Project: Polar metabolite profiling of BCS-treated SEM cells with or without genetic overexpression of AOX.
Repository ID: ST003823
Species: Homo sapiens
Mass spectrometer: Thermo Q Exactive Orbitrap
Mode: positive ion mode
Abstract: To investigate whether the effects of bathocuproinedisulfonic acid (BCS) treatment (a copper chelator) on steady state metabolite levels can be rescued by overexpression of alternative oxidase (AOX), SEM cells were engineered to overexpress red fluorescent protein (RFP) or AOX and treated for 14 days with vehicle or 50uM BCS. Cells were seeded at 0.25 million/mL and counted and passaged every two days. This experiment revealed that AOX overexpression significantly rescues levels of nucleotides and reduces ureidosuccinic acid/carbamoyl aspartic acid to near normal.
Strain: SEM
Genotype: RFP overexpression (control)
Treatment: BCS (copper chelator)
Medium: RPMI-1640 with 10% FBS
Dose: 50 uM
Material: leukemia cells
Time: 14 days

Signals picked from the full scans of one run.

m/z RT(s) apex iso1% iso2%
276.154 654 4.5e4 - -
246.984 655 2.0e5 - -
349.086 655 1.6e5 - -
331.076 655 1.4e5 - -
442.061 655 1.1e5 - -
205.081 655 8.4e4 - -
447.017 655 6.6e4 - -
454.996 655 6.5e4 - -
291.046 655 6.1e4 - -
304.065 655 5.3e4 - -
489.083 655 4.8e4 - -
190.034 655 4.4e4 - -
360.138 655 4.0e4 - -
226.055 657 4.3e5 - -
313.065 657 1.9e5 - -
260.196 657 1.5e5 - -
366.064 657 6.2e4 - -
165.051 657 6.0e4 - -
212.086 657 4.6e4 - -
334.075 657 4.5e4 - -
200.041 657 4.3e4 - -
174.992 657 4.2e4 - -
627.943 658 2.9e5 22 19
303.081 658 9.8e4 - -
589.041 658 8.9e4 - -
759.212 658 5.1e4 - -
725.920 658 4.9e4 - -
154.086 658 4.6e4 - -
212.084 658 4.4e4 - -
647.453 658 3.9e4 - -
213.098 660 3.9e5 11 -
753.961 660 1.7e5 - -
759.966 660 1.6e5 30 -
567.966 660 1.2e5 - -
216.017 660 6.7e4 - -
257.044 660 4.5e4 - -
254.086 660 4.1e4 - -
584.086 661 4.8e5 17 -
139.018 661 2.0e5 - -
97.991 661 1.3e5 - -
